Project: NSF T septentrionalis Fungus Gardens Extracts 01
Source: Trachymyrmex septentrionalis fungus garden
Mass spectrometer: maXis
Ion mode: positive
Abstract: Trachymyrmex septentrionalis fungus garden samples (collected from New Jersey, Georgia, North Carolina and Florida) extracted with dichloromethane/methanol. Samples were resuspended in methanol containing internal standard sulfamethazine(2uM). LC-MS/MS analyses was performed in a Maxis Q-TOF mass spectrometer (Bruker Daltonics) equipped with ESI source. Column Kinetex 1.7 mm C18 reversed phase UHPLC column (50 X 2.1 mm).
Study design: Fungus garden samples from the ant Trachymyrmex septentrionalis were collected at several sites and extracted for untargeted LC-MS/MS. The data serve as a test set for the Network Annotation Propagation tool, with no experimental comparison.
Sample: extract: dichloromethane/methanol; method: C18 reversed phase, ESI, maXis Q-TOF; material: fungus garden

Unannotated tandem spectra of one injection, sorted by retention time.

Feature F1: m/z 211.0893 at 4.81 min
Product m/z	Rel. Int.
166.048	3
168.065	5
169.077	30
170.080	6
185.076	4
192.070	12
192.098	5
193.079	100
194.074	13
211.089	88

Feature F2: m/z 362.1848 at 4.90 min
Product m/z	Rel. Int.
185.013	62
191.035	30
196.110	13
198.072	13
203.027	100
221.032	53
222.041	30
224.017	17
225.072	12
248.114	16
248.989	12
249.118	16
257.128	15
267.094	27
268.088	13
282.187	19
285.100	30
286.101	19
303.071	21
319.266	12
321.073	17
351.145	13

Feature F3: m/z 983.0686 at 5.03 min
Product m/z	Rel. Int.
266.135	11
344.179	12
534.014	12
534.229	9
542.875	9
585.080	10
598.527	10
601.064	10
674.030	10
679.434	11
693.322	9
712.121	11
767.309	13
789.075	10
816.980	13
822.533	9
838.444	9
882.879	12
917.502	9
922.019	100
923.017	35
923.996	19

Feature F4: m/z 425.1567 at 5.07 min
Product m/z	Rel. Int.
176.998	10
182.126	26
195.108	9
207.023	12
216.122	15
225.030	10
229.069	10
250.114	16
262.880	10
273.074	14
273.189	11
295.034	8
310.199	8
318.847	14
323.106	13
337.130	10
339.111	10
339.217	12
351.131	13
358.168	14
367.215	8
425.154	100

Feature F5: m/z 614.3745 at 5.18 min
Product m/z	Rel. Int.
210.148	100
225.038	16
232.072	13
232.177	20
250.994	13
254.038	13
256.136	13
276.008	14
279.170	86
280.168	21
297.183	18
338.060	14
338.224	13
348.193	36
349.185	24
350.189	12
366.216	27
416.138	14
428.713	18
433.293	15
475.301	16
570.337	13

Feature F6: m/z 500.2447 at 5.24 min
Product m/z	Rel. Int.
171.002	17
188.065	14
189.167	15
191.182	25
203.181	14
231.962	15
235.033	14
238.065	14
255.973	21
271.065	17
279.042	16
305.146	15
312.965	15
331.718	16
333.059	14
335.035	22
372.915	17
395.061	15
425.111	35
481.082	100
482.076	37
500.248	31

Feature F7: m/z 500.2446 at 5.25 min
Product m/z	Rel. Int.
195.009	23
198.026	19
198.226	28
215.184	23
229.195	34
237.089	18
244.234	35
255.248	21
261.026	21
262.056	22
279.041	26
335.028	23
341.283	19
394.163	18
425.106	31
433.492	19
443.133	18
481.048	23
481.086	100
481.256	19
482.093	29
493.237	19

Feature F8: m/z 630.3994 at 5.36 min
Product m/z	Rel. Int.
185.209	5
198.222	100
199.072	4
199.224	17
210.149	5
230.119	7
244.227	30
245.223	3
267.115	6
270.154	5
279.173	5
284.113	5
290.145	3
307.184	4
348.201	3
357.171	4
409.156	11
490.218	3
491.247	3
503.091	3
506.230	4
525.957	4

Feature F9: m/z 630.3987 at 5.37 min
Product m/z	Rel. Int.
198.221	100
210.151	75
230.118	28
242.112	20
244.229	52
245.192	23
245.235	26
261.144	20
279.173	21
288.993	21
298.923	19
348.206	21
374.177	19
401.073	19
409.160	70
416.224	21
447.268	24
471.346	24
504.135	20
520.150	20
562.748	21
628.291	38

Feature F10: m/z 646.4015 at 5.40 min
Product m/z	Rel. Int.
228.159	45
228.198	25
231.992	16
238.193	16
256.189	41
279.193	16
289.199	15
307.203	26
324.195	20
325.215	36
326.212	15
366.201	19
367.209	17
384.219	21
409.161	100
410.168	19
412.233	19
419.155	16
437.270	20
441.203	18
455.906	26
591.306	23

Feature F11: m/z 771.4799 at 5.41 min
Product m/z	Rel. Int.
220.153	3
238.179	4
303.280	4
304.034	3
325.211	3
331.273	12
349.283	25
349.337	3
350.272	3
367.296	52
368.297	12
369.230	3
385.307	100
386.310	16
387.314	5
392.065	3
409.161	12
423.358	5
424.182	3
456.240	3
499.223	3
503.223	3

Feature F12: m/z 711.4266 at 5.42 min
Product m/z	Rel. Int.
223.104	7
241.118	6
409.163	29
410.160	10
426.126	6
447.311	6
453.341	6
465.332	100
466.199	6
466.336	28
477.326	9
495.339	53
496.344	19
513.355	30
531.368	35
532.369	8
549.373	21
550.374	7
657.391	8
693.418	8
708.432	13
711.421	9

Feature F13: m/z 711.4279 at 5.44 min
Product m/z	Rel. Int.
223.101	5
358.093	5
368.283	6
399.313	4
409.165	17
410.168	4
465.333	100
466.336	29
477.333	10
495.344	36
496.347	4
513.349	10
514.361	5
515.371	4
531.358	19
532.362	15
533.369	7
549.374	14
648.350	4
649.371	7
657.393	10
675.417	4

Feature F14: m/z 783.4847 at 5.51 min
Product m/z	Rel. Int.
229.155	39
256.127	39
257.130	16
264.196	80
274.143	15
328.218	38
333.218	21
339.169	13
346.237	36
351.225	22
402.241	34
415.254	22
420.248	76
421.254	35
433.263	27
438.262	16
463.237	13
502.286	36
519.319	46
520.295	47
765.464	21
783.487	100

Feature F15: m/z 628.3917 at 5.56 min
Product m/z	Rel. Int.
184.075	7
214.178	7
217.158	10
238.180	100
239.181	10
246.139	8
252.220	7
256.133	16
274.165	6
295.249	8
307.199	38
309.148	7
325.213	7
349.180	7
357.186	7
376.217	7
394.234	6
395.226	7
404.088	8
409.170	6
429.276	7
510.574	6

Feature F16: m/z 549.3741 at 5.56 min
Product m/z	Rel. Int.
179.088	6
209.098	7
211.108	18
223.111	7
241.136	6
307.164	8
352.286	7
370.290	21
375.228	6
395.198	6
415.325	5
419.327	10
420.347	7
453.341	8
465.331	100
466.331	25
467.333	6
478.330	6
495.352	18
496.345	8
513.372	7
514.350	10

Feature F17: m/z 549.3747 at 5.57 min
Product m/z	Rel. Int.
211.108	16
216.120	9
229.107	9
241.119	23
259.128	20
260.116	15
277.139	8
285.240	8
349.137	8
352.281	13
370.299	11
399.315	8
411.155	10
419.327	12
420.328	10
421.344	8
447.340	12
459.319	9
465.335	100
466.337	45
495.342	20
513.342	9

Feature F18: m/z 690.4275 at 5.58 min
Product m/z	Rel. Int.
175.074	15
231.168	28
256.127	22
258.202	34
268.190	25
286.200	100
287.205	22
293.195	15
314.171	16
318.209	19
337.219	33
355.033	16
355.229	34
370.275	15
406.230	24
424.240	32
432.297	15
439.291	30
442.247	21
455.697	18
495.305	15
519.122	15

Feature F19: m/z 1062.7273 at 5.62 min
Product m/z	Rel. Int.
186.090	2
318.204	3
319.207	2
385.307	11
386.304	7
403.317	100
404.325	24
405.244	2
405.321	4
406.226	2
412.247	3
430.260	4
511.309	8
529.320	6
530.328	4
639.334	2
642.405	3
660.417	4
661.880	2
735.436	3
778.920	2
860.437	3

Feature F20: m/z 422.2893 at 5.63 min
Product m/z	Rel. Int.
169.033	12
177.078	17
185.055	13
231.028	13
247.068	16
253.164	12
270.150	37
271.947	17
279.159	30
280.161	15
299.153	13
308.160	12
309.066	11
311.222	15
333.729	16
378.194	15
395.757	13
404.774	65
405.266	100
405.765	62
407.295	13
408.263	13

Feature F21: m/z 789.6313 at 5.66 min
Product m/z	Rel. Int.
237.219	2
293.297	2
327.126	2
333.292	3
349.285	2
350.300	2
351.132	2
351.300	31
352.294	4
367.293	2
369.311	53
370.308	13
385.305	24
386.308	4
387.322	100
388.323	19
389.338	3
399.315	2
403.316	56
404.319	19
405.312	2
581.355	2

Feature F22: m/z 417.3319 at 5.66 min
Product m/z	Rel. Int.
174.159	20
181.023	19
185.134	19
188.086	13
221.750	13
223.025	17
225.225	16
236.214	21
238.129	23
250.247	14
262.169	17
287.140	15
301.112	15
306.097	12
315.177	14
336.297	16
353.329	20
397.280	19
399.326	33
400.324	20
415.354	22
417.333	100

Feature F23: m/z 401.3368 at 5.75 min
Product m/z	Rel. Int.
172.135	5
173.088	9
175.014	17
193.083	6
204.128	5
205.197	8
227.045	5
231.076	6
237.216	5
266.206	5
275.069	17
292.298	5
331.130	100
331.185	8
336.135	6
347.296	12
366.309	6
366.337	7
383.327	10
385.311	8
387.198	9
401.341	8

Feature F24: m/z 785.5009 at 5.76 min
Product m/z	Rel. Int.
229.155	28
256.128	22
266.210	51
274.138	13
328.222	22
335.231	24
353.247	14
401.335	18
404.255	44
405.252	15
415.252	22
422.264	80
423.269	22
433.264	34
440.277	24
502.284	28
520.296	46
521.330	35
539.339	13
603.333	20
767.488	27
785.499	100

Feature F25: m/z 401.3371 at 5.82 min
Product m/z	Rel. Int.
219.230	21
219.254	20
237.220	23
251.182	18
254.256	23
255.250	46
259.129	26
270.118	23
272.259	19
275.144	22
320.292	44
321.297	19
323.306	33
331.134	20
347.312	33
352.286	44
366.299	22
370.292	74
371.303	42
383.329	100
384.329	23
401.336	85

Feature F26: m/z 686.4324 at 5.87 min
Product m/z	Rel. Int.
231.171	37
240.099	34
254.213	20
256.130	84
258.111	30
264.196	78
274.143	24
282.207	100
333.218	49
351.228	62
357.176	21
402.239	37
420.248	65
438.261	63
439.262	29
442.268	20
452.255	26
453.254	20
456.265	21
470.261	33
537.325	23
684.355	34

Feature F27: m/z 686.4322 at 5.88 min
Product m/z	Rel. Int.
231.170	23
236.199	9
240.097	14
254.212	33
256.128	40
258.106	9
264.195	48
282.206	100
283.211	18
333.217	39
351.227	54
352.232	12
402.236	25
405.237	10
420.247	65
421.251	10
438.259	44
439.260	10
452.248	11
456.272	17
470.259	11
537.327	10

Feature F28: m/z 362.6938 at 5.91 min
Product m/z	Rel. Int.
190.081	44
202.050	35
231.126	34
234.134	31
255.139	36
262.015	37
270.139	35
283.149	83
284.148	53
288.079	30
303.208	32
309.169	33
317.678	35
331.190	32
331.218	44
332.109	37
340.684	31
343.159	32
350.173	55
351.157	30
353.683	32
362.695	100

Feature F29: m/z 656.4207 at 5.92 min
Product m/z	Rel. Int.
173.128	6
187.112	7
217.158	6
238.181	100
239.184	6
245.189	19
264.195	34
265.198	9
270.147	16
271.146	6
307.203	37
325.208	7
326.216	6
333.215	17
351.229	7
358.208	6
376.220	24
377.231	7
394.232	22
401.240	7
403.240	6
412.240	5

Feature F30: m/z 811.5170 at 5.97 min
Product m/z	Rel. Int.
229.154	32
256.129	25
289.175	13
292.230	47
328.225	16
346.230	18
361.246	30
379.264	25
415.252	17
430.272	27
433.265	12
448.282	56
449.282	14
466.282	24
502.290	29
520.293	24
547.345	33
603.336	14
696.418	17
697.416	19
793.506	27
811.515	100

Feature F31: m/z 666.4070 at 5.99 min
Product m/z	Rel. Int.
210.126	20
231.169	21
234.185	17
240.093	14
256.127	16
258.092	13
262.178	100
263.181	28
264.196	82
276.137	12
331.200	32
333.216	35
349.136	12
356.687	13
395.324	25
400.230	15
402.238	39
418.237	25
420.244	21
435.111	13
473.322	14
551.307	15

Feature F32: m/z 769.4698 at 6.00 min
Product m/z	Rel. Int.
236.200	30
256.128	80
264.196	28
274.137	51
333.216	42
351.227	72
377.317	28
381.275	31
391.223	52
420.255	100
421.252	34
438.256	55
456.258	26
491.327	36
506.286	30
519.316	43
537.325	65
538.329	35
618.375	27
654.405	48
655.411	27
769.467	38

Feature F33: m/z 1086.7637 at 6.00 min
Product m/z	Rel. Int.
228.194	4
358.251	4
377.311	6
395.331	28
398.213	4
401.335	4
413.335	100
414.338	17
419.269	5
440.285	5
502.276	4
511.311	9
543.337	6
569.553	3
612.331	8
651.381	5
674.326	3
694.398	6
696.438	4
697.418	3
736.821	4
857.518	3

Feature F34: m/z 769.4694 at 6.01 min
Product m/z	Rel. Int.
187.106	29
217.155	57
236.202	27
256.131	46
264.192	28
274.138	26
333.219	23
351.222	53
381.269	25
391.217	100
392.227	22
402.233	38
420.250	71
438.259	91
506.273	27
519.313	52
520.315	28
537.333	39
636.401	30
644.343	36
654.399	58
769.460	49

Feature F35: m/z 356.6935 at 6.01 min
Product m/z	Rel. Int.
175.047	52
220.093	44
243.072	40
247.135	42
253.129	42
262.146	38
270.079	100
276.139	43
278.146	45
285.164	40
287.129	44
301.161	42
319.104	42
323.676	46
324.680	43
326.174	60
331.186	54
333.686	95
337.175	83
342.196	57
348.106	74
352.193	71

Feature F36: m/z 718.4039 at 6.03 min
Product m/z	Rel. Int.
266.209	35
279.136	50
282.207	22
300.214	26
304.086	24
315.211	19
322.104	19
325.247	23
335.232	24
353.243	30
354.251	19
366.172	19
404.257	23
422.261	28
440.279	39
569.297	27
587.319	29
636.393	28
654.406	100
655.412	31
688.385	25
718.405	38

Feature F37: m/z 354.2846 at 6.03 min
Product m/z	Rel. Int.
209.103	22
226.118	31
231.066	48
244.126	29
254.140	26
259.139	54
263.208	23
275.210	22
287.124	20
288.134	27
294.174	25
295.175	21
307.104	21
310.173	21
312.187	26
313.181	28
319.167	86
320.167	25
337.181	100
343.166	27
345.188	22
349.170	20

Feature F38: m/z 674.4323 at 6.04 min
Product m/z	Rel. Int.
210.125	8
231.170	28
242.210	8
252.194	10
256.129	23
265.198	11
268.191	11
270.206	100
271.210	15
274.142	11
321.217	49
339.229	43
357.235	14
363.263	8
380.254	13
390.238	35
398.260	12
408.248	66
409.252	12
426.261	45
427.264	11
444.272	10

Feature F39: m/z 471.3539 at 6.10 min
Product m/z	Rel. Int.
223.110	6
229.181	7
237.222	6
238.225	8
246.187	6
262.100	7
302.278	7
308.295	7
326.311	7
335.305	76
336.314	7
337.317	9
352.290	18
353.316	100
354.318	35
355.325	10
370.298	8
381.311	69
399.324	58
400.333	6
431.213	8
469.186	33

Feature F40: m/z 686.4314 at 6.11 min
Product m/z	Rel. Int.
231.169	42
256.130	73
262.179	40
264.193	35
268.189	18
274.138	16
280.190	100
281.196	22
282.107	26
282.207	16
298.200	61
333.220	15
337.211	17
349.212	40
367.222	41
418.232	40
420.251	20
436.244	68
454.254	33
535.308	22
553.323	18
577.319	34

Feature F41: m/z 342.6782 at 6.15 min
Product m/z	Rel. Int.
175.064	11
228.038	9
228.114	13
237.207	10
240.125	13
246.091	10
246.131	9
255.066	9
261.015	100
261.068	13
262.016	32
263.022	10
282.279	72
283.281	22
284.150	11
286.171	18
308.286	11
311.097	9
311.166	12
319.184	11
326.195	10
330.139	9

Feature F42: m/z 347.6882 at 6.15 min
Product m/z	Rel. Int.
179.120	33
181.120	29
189.158	29
190.079	37
207.871	38
219.008	36
229.072	42
245.153	36
251.146	66
263.007	73
265.231	55
275.143	35
283.155	32
298.157	85
304.184	29
324.678	38
331.300	29
336.181	37
339.184	33
340.674	43
346.122	35
347.684	100

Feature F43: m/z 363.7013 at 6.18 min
Product m/z	Rel. Int.
203.113	66
227.090	77
229.142	59
247.131	60
247.752	65
261.138	62
280.149	58
284.153	58
297.674	54
303.168	69
307.155	97
309.676	69
312.691	61
314.199	62
329.669	59
330.101	68
331.196	82
332.687	99
342.191	55
342.691	66
355.692	68
363.698	100

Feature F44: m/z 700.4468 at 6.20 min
Product m/z	Rel. Int.
217.153	23
256.127	34
256.200	11
275.135	10
282.205	27
282.243	29
295.209	11
310.238	100
311.243	17
361.244	38
362.255	12
363.230	10
379.257	31
380.274	13
404.262	18
420.284	15
430.275	22
448.281	31
449.288	27
466.288	22
484.297	17
697.420	22

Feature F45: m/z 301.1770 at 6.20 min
Product m/z	Rel. Int.
165.072	4
210.142	3
210.220	7
211.150	5
227.147	4
228.225	3
242.062	3
242.288	9
253.280	5
254.285	17
255.280	4
266.122	4
268.263	15
269.265	5
270.265	4
282.313	100
283.320	22
285.317	4
297.102	4
298.107	4
299.223	3
299.339	9

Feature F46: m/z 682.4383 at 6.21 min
Product m/z	Rel. Int.
173.131	5
201.122	8
236.200	5
240.100	4
245.187	12
246.191	3
260.164	3
264.196	100
265.200	13
266.201	3
270.145	13
271.146	3
333.218	30
334.219	8
351.226	12
360.697	3
392.251	3
402.239	18
403.241	5
420.249	19
421.249	5
679.408	2

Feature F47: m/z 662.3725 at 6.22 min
Product m/z	Rel. Int.
238.176	2
280.137	2
287.148	2
376.226	2
446.257	2
450.227	3
451.229	4
452.235	2
504.290	2
549.293	15
550.292	4
551.308	5
563.304	6
577.313	2
601.339	2
618.342	3
619.343	3
632.356	2
644.356	3
645.358	2
645.396	2
662.373	100

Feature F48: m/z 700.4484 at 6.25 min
Product m/z	Rel. Int.
187.110	10
231.169	22
256.129	24
264.194	17
268.229	12
282.204	9
296.221	100
297.225	18
347.232	40
351.229	9
365.242	41
366.247	9
405.239	9
416.254	15
417.255	10
420.246	9
424.274	16
434.266	54
435.264	15
452.273	46
470.285	14
591.333	15

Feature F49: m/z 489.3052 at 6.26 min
Product m/z	Rel. Int.
197.128	77
211.132	100
238.235	49
250.055	49
252.102	52
272.906	66
279.169	84
344.651	80
352.293	43
359.166	57
362.978	40
369.314	52
370.285	69
372.269	40
373.352	46
389.144	66
431.243	40
433.044	43
437.162	40
443.178	40
447.177	44
489.309	68

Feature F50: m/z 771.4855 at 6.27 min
Product m/z	Rel. Int.
217.156	24
256.130	68
266.209	35
274.139	34
304.187	20
335.229	19
353.241	39
354.241	21
383.294	27
391.222	100
404.254	36
422.267	86
440.276	48
458.281	25
506.281	27
521.341	42
539.342	53
634.345	30
638.414	27
639.412	25
656.416	32
771.488	21

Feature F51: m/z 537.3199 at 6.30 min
Product m/z	Rel. Int.
175.073	3
210.192	2
239.238	17
240.237	2
280.267	9
281.261	3
291.114	2
296.257	6
299.090	2
308.259	100
309.262	30
310.268	6
326.275	4
335.063	2
349.139	2
367.293	4
395.289	6
402.698	2
413.303	29
414.268	3
414.306	7
461.205	4

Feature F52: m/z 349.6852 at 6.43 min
Product m/z	Rel. Int.
219.104	19
229.108	18
231.078	23
231.129	22
237.201	20
238.176	27
239.113	18
246.128	26
248.126	18
254.148	19
255.132	32
283.844	18
284.140	34
311.163	40
316.663	19
317.678	17
323.162	20
331.669	63
337.181	25
340.680	100

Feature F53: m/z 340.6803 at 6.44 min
Product m/z	Rel. Int.
176.958	39
212.234	49
234.106	50
237.128	57
260.153	71
264.140	63
267.143	56
275.140	36
282.278	60
284.149	60
290.136	42
290.177	36
293.151	57
304.684	36
310.664	63
320.673	43
322.354	41
326.142	41
338.182	42
340.678	100

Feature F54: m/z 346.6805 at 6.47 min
Product m/z	Rel. Int.
242.791	24
244.132	34
249.078	46
261.106	25
274.143	24
292.127	24
294.171	52
297.151	34
309.132	27
319.170	38
337.179	100
341.123	28
346.682	84

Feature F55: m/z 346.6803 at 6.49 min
Product m/z	Rel. Int.
224.112	32
228.052	35
237.144	30
244.135	46
259.271	31
262.829	30
274.139	31
276.159	33
281.154	43
291.124	47
297.154	31
315.173	29
316.255	29
319.173	100
330.140	42
331.670	63
337.195	42
341.105	32
343.168	37
346.678	50

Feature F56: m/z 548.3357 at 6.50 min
Product m/z	Rel. Int.
179.037	9
185.059	3
202.014	9
217.026	6
219.046	9
220.053	3
234.054	4
239.235	11
256.263	100
257.266	20
258.272	4
275.073	3
280.264	4
282.267	3
298.274	5
299.277	4
308.266	4
310.098	3
316.265	3
371.257	7
388.283	9
398.267	3

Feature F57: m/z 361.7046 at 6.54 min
Product m/z	Rel. Int.
195.088	57
225.105	58
241.173	48
267.160	62
275.096	43
279.175	54
282.149	71
300.230	46
301.237	44
304.674	64
305.159	50
311.294	55
314.168	45
323.694	54
329.695	58
347.203	58
352.692	67
359.236	66
361.705	100

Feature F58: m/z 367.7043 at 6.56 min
Product m/z	Rel. Int.
258.148	22
273.158	26
288.160	20
291.245	17
297.163	12
310.669	64
324.687	14
330.688	39
333.692	16
339.689	31
341.207	13
347.200	59
348.692	36
349.194	15
352.697	54
359.194	17
361.708	22
365.208	14
367.701	100

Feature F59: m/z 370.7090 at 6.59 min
Product m/z	Rel. Int.
182.009	16
182.078	16
238.104	19
251.106	16
311.180	16
318.690	25
319.204	16
325.807	18
330.686	20
333.691	78
339.690	75
344.704	17
346.703	26
348.696	99
349.199	43
349.704	21
355.707	32
356.115	18
361.705	100
362.214	39
368.702	17
370.711	94

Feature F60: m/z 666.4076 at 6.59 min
Product m/z	Rel. Int.
231.171	57
234.185	33
252.197	19
256.127	40
262.179	90
264.196	47
274.141	17
280.191	51
321.216	41
331.202	58
333.215	19
349.212	70
351.229	22
390.246	20
393.277	16
400.225	58
401.223	16
418.237	100
419.241	25
420.247	38
436.240	39
664.389	84

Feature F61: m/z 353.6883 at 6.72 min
Product m/z	Rel. Int.
187.082	29
228.102	24
234.118	24
249.077	23
261.079	24
265.140	26
268.152	23
282.155	23
283.144	39
294.181	25
296.291	47
297.151	57
305.136	37
307.676	23
312.192	22
319.169	63
335.681	24
337.179	74
338.167	24
344.682	66
351.183	24
353.686	100

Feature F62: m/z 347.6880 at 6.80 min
Product m/z	Rel. Int.
196.003	59
209.112	45
210.023	47
248.105	76
253.192	48
255.207	45
264.221	45
275.154	48
282.148	55
292.143	64
295.120	45
298.155	97
321.181	70
325.129	57
332.152	66
334.244	62
335.195	64
339.149	100
339.194	44

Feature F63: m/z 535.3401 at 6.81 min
Product m/z	Rel. Int.
171.075	12
179.039	14
204.030	4
205.036	2
206.047	4
221.226	2
239.235	14
240.241	3
256.264	100
257.266	17
262.074	5
280.262	5
282.278	2
284.243	5
298.275	6
299.281	3
372.268	3
388.303	3
392.292	2
409.303	4
441.278	3
479.263	4
